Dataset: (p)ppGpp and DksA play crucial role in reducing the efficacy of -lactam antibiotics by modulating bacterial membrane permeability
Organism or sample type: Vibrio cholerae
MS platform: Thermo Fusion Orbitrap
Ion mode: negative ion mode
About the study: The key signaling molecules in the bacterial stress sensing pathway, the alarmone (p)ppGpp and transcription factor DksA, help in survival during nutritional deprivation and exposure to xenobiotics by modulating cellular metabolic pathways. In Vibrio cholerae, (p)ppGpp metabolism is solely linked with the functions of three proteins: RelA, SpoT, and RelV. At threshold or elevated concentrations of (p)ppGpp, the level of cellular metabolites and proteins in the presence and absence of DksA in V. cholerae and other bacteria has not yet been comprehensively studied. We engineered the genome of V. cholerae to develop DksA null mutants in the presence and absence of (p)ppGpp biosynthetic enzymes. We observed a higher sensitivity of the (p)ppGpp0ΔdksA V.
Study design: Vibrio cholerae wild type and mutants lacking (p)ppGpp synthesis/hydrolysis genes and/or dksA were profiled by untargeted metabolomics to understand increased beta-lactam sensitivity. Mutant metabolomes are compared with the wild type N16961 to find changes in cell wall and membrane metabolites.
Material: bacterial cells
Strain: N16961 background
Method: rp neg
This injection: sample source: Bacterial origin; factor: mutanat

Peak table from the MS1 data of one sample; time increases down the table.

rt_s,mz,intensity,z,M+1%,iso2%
162,275.0100,1.6e4,-,-,-
162,98.0245,9.0e3,-,-,-
162,269.8452,7.4e3,-,-,-
162,146.9340,5.9e3,-,-,-
162,164.0352,4.7e3,-,-,-
162,209.9269,4.1e3,-,-,-
162,173.1182,4.0e3,-,-,-
162,179.8418,3.9e3,-,-,-
162,135.0306,3.7e3,-,-,-
162,95.0249,3.4e3,-,-,-
162,395.8651,2.9e3,-,-,-
162,151.0399,2.7e3,-,-,-
162,127.0017,2.7e3,-,-,-
164,146.9232,2.7e4,-,-,-
164,91.0141,1.9e4,-,-,-
164,229.0831,8.4e3,-,-,-
164,321.0155,7.5e3,-,-,-
164,118.9326,4.8e3,-,-,-
164,222.8423,3.1e3,-,-,-
164,246.9653,3.1e3,-,-,-
164,248.8872,2.9e3,-,-,-
164,316.8746,2.3e3,-,-,-
166,142.9961,1.2e4,-,-,-
166,325.9012,7.6e3,-,-,-
166,200.0565,4.9e3,-,-,-
166,94.9948,3.2e3,-,-,-
166,113.9260,2.7e3,-,-,-
166,171.0063,2.5e3,-,-,-
168,186.9294,5.6e3,-,-,-
168,177.0404,4.8e3,-,-,-
168,213.8831,3.6e3,-,-,-
168,281.8540,3.2e3,-,-,-
168,437.8485,3.2e3,-,-,-
168,297.8273,3.1e3,-,-,-
168,304.9141,2.8e3,-,-,-
170,297.0859,1.4e4,-,-,-
170,655.1092,1.3e4,-,-,-
170,88.9879,1.1e4,-,-,-
170,416.8469,8.4e3,-,-,-
170,124.0402,4.8e3,-,-,-
170,223.9020,4.4e3,-,-,-
170,732.0441,3.2e3,-,-,-
170,235.9605,2.9e3,-,-,-
170,389.0370,2.9e3,-,-,-
170,155.0712,2.7e3,-,-,-
170,226.9008,2.6e3,-,-,-
170,350.9286,2.5e3,-,-,-
171,91.2350,7.0e3,-,-,-
171,209.0043,4.9e3,-,-,-
171,315.0367,4.5e3,-,-,-
171,161.8756,4.2e3,-,-,-
171,263.8557,4.1e3,-,-,-
171,174.0019,3.8e3,-,-,-
171,250.9210,3.3e3,-,-,-
171,164.8954,3.3e3,-,-,-
171,300.9025,3.2e3,-,-,-
171,159.8867,3.2e3,-,-,-
171,215.1289,2.6e3,-,-,-
173,325.0655,1.2e4,-,-,-
173,90.9953,9.6e3,-,-,-
173,350.0760,5.0e3,-,-,-
173,357.0033,4.1e3,-,-,-
173,112.0038,3.3e3,-,-,-
173,302.0454,2.4e3,-,-,-
175,115.9205,2.9e4,-,-,-
175,289.1044,9.6e3,-,-,-
175,391.8880,4.7e3,-,-,-
177,103.0399,2.2e4,-,-,-
177,279.0600,1.8e4,-,-,-
177,201.0381,1.7e4,-,-,-
177,90.9930,1.5e4,-,-,-
177,218.0283,9.6e3,-,-,-
177,342.0557,7.9e3,-,-,-
177,205.0354,6.2e3,-,-,-
177,195.8552,3.9e3,-,-,-
177,188.8614,2.9e3,-,-,-
178,239.0675,8.4e3,-,-,-
178,355.9951,7.4e3,-,-,-
178,185.8656,7.2e3,-,-,-
178,115.0035,4.0e3,-,-,-
178,566.0516,3.6e3,-,-,-
178,163.9134,3.4e3,-,-,-
180,162.9823,2.3e4,-,-,-
180,253.8607,1.3e4,-,-,-
180,311.8750,1.2e4,-,-,-
180,118.9924,9.2e3,-,-,-
180,194.8556,4.1e3,-,-,-
180,181.9376,3.6e3,-,-,-
180,287.9059,2.9e3,-,-,-
182,252.9968,2.6e4,-,-,-
182,261.8925,2.2e4,-,-,-
182,281.9502,2.2e4,-,-,-
182,271.9213,2.0e4,-,-,-
182,215.8869,1.8e4,-,-,-
182,263.8896,1.6e4,-,-,-
182,235.9445,1.5e4,-,-,-
182,251.8637,1.5e4,-,-,-
182,217.8839,1.5e4,-,-,-
182,225.9157,1.4e4,-,-,-
182,664.0565,1.0e4,1,35,-
